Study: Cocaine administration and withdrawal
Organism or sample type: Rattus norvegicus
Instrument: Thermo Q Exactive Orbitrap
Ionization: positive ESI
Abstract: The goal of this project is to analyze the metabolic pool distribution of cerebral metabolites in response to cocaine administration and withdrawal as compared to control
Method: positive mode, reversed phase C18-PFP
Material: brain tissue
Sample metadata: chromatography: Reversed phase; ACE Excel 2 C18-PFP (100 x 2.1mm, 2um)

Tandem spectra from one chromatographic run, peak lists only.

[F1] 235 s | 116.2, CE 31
70.1:100 71.1:1 84.2:6 116.2:2

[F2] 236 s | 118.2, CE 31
70.2:1 72.1:100 90.1:1 100.1:3 101.0:1

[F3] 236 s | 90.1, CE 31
57.2:9 58.2:3 60.1:4 61.2:29 62.0:73 72.1:100 73.3:2

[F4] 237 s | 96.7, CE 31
55.1:42 67.3:15 68.1:7 69.3:100 79.0:52 97.0:13

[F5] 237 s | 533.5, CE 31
221.1:10 229.6:11 243.2:7 251.6:19 265.0:6 273.7:18 295.5:17 317.3:8 472.2:6 480.8:13 502.7:14 515.6:7 516.3:100 524.7:9

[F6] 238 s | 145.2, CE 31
85.1:100 86.1:6 99.1:4 103.1:4 126.1:1 127.1:49

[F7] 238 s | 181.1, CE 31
132.3:4 133.2:56 134.1:100 135.1:24 136.1:2 149.0:10 161.0:2 162.0:4 163.1:5

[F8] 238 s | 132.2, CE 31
86.1:100 113.1:1

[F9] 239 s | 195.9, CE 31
134.1:6 135.2:5 137.1:4 149.2:4 150.1:5 151.1:6 154.1:8 163.3:33 164.0:100 167.2:4 168.1:4 177.1:15 178.1:15 179.1:4

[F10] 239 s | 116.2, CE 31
70.1:100 84.1:6 97.1:1 98.1:1 116.1:1

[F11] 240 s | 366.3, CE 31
229.2:2 231.3:1 246.2:2 249.2:1 264.3:9 265.3:1 292.2:4 293.3:7 294.3:1 305.3:6 320.3:100 321.3:22 322.3:7

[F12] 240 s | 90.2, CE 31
60.3:3 61.5:41 62.2:63 72.0:100 73.0:2 90.1:3

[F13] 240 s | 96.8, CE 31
55.2:58 68.2:3 69.0:100 79.2:50

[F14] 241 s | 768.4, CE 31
521.2:31 521.9:17 555.3:15 574.9:33 578.1:36 579.1:14 622.5:12 631.4:100 683.4:6 707.3:23 708.3:11 724.4:15 730.4:6 756.5:13

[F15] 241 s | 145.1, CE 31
85.1:100 86.2:6 98.1:1 99.1:4 101.0:1 103.2:5 126.2:1 127.1:50

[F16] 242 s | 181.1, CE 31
123.2:1 132.2:4 133.2:60 134.2:100 135.1:22 136.1:1 138.2:1 149.0:14 152.1:1 161.0:2 162.0:4 163.1:4

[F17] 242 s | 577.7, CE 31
199.1:7 207.7:7 221.0:13 229.7:13 243.0:6 251.6:25 265.0:8 273.6:21 295.6:16 317.6:12 516.3:6 524.8:18 546.9:20 560.3:100

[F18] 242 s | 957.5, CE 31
538.0:85 628.2:30 637.0:100 799.0:25 895.8:27 898.1:77 907.1:47 923.0:63 938.5:29 940.5:43 941.7:38 943.5:37 944.8:32 945.6:31

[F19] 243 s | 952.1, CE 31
538.1:100 627.9:39 628.6:22 636.9:99 637.6:49 693.7:58 725.3:19 790.7:45 791.5:32 889.8:16 890.5:18 898.3:32 907.3:65 912.2:23

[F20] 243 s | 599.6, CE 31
207.6:8 221.1:16 229.8:14 243.1:10 251.6:18 265.1:8 273.6:20 295.5:13 317.6:11 493.8:8 537.5:7 547.0:20 568.8:23 582.3:100

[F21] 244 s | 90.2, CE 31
58.2:1 59.1:1 60.7:7 61.5:38 62.1:46 72.1:100 73.3:3 90.2:7

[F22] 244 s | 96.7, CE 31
55.2:24 56.3:8 68.5:42 69.2:96 79.1:100

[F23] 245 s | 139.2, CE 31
57.2:1 69.1:100 70.2:2 81.1:2 83.1:10 93.1:2 95.1:6 97.1:5 107.1:2 111.0:2 121.1:25 122.2:1 139.1:5

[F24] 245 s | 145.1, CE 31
85.1:100 86.1:7 98.2:2 99.1:5 101.0:1 103.2:5 126.2:2 127.1:56

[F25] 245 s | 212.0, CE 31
119.1:4 149.1:6 151.1:6 160.2:3 165.0:3 166.2:4 175.1:2 179.0:4 180.1:3 183.1:5 184.2:2 193.1:19 194.3:16 195.1:100

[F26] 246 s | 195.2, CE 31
134.1:100 135.1:26

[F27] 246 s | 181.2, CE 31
132.3:4 133.2:63 134.1:100 135.1:27 136.2:2 138.2:1 149.0:17 161.0:2 162.0:3 163.0:3 164.1:1

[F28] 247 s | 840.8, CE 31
538.0:100 579.2:19 624.4:8 628.0:22 628.7:9 636.9:75 637.5:32 690.2:11 693.7:24 707.2:50 708.2:12 723.2:12 753.4:12 828.9:43

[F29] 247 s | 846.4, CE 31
537.9:98 637.2:46 762.9:47 777.3:51 794.4:38 817.1:33 823.8:33 826.2:35 827.3:46 828.4:43 829.5:75 830.5:40 833.5:100 836.6:46

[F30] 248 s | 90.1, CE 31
57.0:6 60.3:6 61.1:13 61.9:84 62.5:1 72.1:100 73.2:9 90.1:3

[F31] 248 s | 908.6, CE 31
537.9:18 538.5:8 579.1:5 624.5:4 637.0:29 693.8:10 707.3:16 708.3:4 738.5:36 795.1:28 834.7:45 836.0:4 839.3:9 840.6:100

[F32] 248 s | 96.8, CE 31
55.0:22 69.1:82 79.1:100 97.0:5

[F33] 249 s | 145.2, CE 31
85.1:100 86.1:6 99.1:4 101.1:1 103.1:5 126.1:1 127.1:52

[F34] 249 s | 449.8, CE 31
243.1:1 251.5:1 320.5:2 349.9:1 432.3:1 438.2:100

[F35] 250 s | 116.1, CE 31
70.1:100 71.1:2 83.3:1 84.2:6 88.2:1 116.2:2

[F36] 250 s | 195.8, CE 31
89.1:6 134.2:17 135.1:11 137.1:9 138.2:6 149.1:6 150.1:7 151.1:8 154.1:13 163.2:32 164.1:100 167.1:6 177.1:25 178.1:21

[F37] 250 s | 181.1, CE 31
132.2:4 133.1:61 134.1:100 135.1:23 136.1:2 138.1:1 148.9:16 152.0:1 161.1:2 162.0:4 163.0:4

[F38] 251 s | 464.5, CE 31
221.1:1 243.0:1 251.7:1 273.7:1 291.2:1 305.8:1 314.8:1 320.5:1 335.2:2 446.2:1 447.4:1 453.0:100 454.4:2

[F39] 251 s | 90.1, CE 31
58.9:2 60.2:2 61.5:31 62.1:44 72.1:100 73.0:3

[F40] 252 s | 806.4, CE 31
512.2:3 578.1:12 579.2:3 631.4:17 634.6:11 707.2:8 724.7:13 744.7:2 752.7:3 756.1:3 756.8:5 761.7:5 762.4:100 764.5:3

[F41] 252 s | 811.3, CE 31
494.7:9 495.3:10 537.9:9 594.3:16 643.2:12 740.4:10 745.3:100 746.0:63 779.1:16 794.7:32 795.6:14 797.4:18 800.4:11 801.6:9

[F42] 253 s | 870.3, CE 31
523.4:21 582.5:26 740.2:37 762.3:17 766.6:83 767.2:100 778.5:14 791.8:43 817.0:14 818.2:15 824.8:14 837.5:19 842.4:18 858.8:16

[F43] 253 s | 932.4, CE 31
538.0:22 636.9:36 637.5:7 660.3:6 693.7:5 707.2:22 708.4:6 738.6:51 759.3:4 794.9:8 858.7:67 864.6:100 865.4:8 909.1:4

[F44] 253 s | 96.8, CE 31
55.1:22 67.0:4 67.9:5 69.2:100 79.2:32

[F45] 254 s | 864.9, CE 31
538.1:100 579.2:14 628.1:35 636.8:97 637.5:49 660.3:12 690.2:9 693.8:13 707.2:41 708.4:10 759.5:15 777.2:9 798.9:8 852.9:29

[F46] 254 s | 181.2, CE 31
132.2:3 133.2:65 134.1:100 135.1:25 136.2:2 138.2:1 149.0:14 152.1:1 161.0:2 162.0:4 163.0:4 164.1:1

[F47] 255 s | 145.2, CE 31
85.1:100 86.1:7 99.1:6 101.0:1 103.1:5 127.0:61

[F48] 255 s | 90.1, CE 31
57.1:3 58.0:1 61.4:59 62.1:31 72.0:100 73.2:4 90.3:2

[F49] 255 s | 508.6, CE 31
221.0:2 229.6:3 251.6:4 273.5:3 285.7:2 291.2:2 295.5:3 305.8:2 320.5:3 335.2:4 473.3:2 488.1:3 491.1:2 497.0:100

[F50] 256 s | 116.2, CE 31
57.1:1 70.1:100 71.1:2 84.1:7 85.1:2 116.2:1

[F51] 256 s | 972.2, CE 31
870.2:11 888.8:12 889.7:38 890.7:90 891.6:23 921.2:38 922.1:27 927.0:57 927.7:100 928.3:52 934.6:25 935.7:14 946.8:30 953.5:13

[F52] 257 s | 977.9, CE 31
885.8:42 902.1:50 905.2:43 919.3:40 932.3:100 935.3:46 937.3:40 945.6:75 948.5:44 950.7:47 954.6:43 958.4:51 959.4:79 960.5:69

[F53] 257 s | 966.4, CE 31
501.4:6 557.9:6 806.4:6 826.5:8 870.6:3 874.2:3 883.0:42 884.9:14 888.4:4 916.7:27 922.5:100 924.1:3 934.5:8 935.8:4

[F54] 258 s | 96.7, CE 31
55.2:44 56.3:4 67.1:19 68.1:49 69.1:100 70.5:8 79.2:21

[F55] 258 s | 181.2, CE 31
95.1:2 107.2:3 121.0:2 132.3:5 133.1:59 134.1:100 135.1:43 136.1:3 139.2:2 145.2:3 148.9:17 162.1:5 163.1:17 164.2:2

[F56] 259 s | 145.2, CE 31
85.1:100 86.1:6 99.1:4 101.0:1 103.1:5 127.1:54

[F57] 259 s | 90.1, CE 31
57.2:1 58.2:2 61.1:22 62.0:78 72.0:100 73.1:2 90.0:3

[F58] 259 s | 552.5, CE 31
221.1:7 229.6:6 251.5:5 273.5:6 291.3:5 295.4:6 305.7:7 320.5:7 335.2:8 349.8:5 364.5:4 517.3:4 532.0:5 541.0:100

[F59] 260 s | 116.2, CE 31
70.1:100 71.1:2 84.0:8 85.1:1 88.0:1 98.2:1 116.1:2

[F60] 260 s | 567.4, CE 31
221.1:7 229.6:7 251.5:8 273.6:7 291.2:7 295.5:5 305.8:8 320.6:7 335.1:10 349.7:8 364.5:7 532.2:8 546.8:9 555.7:100
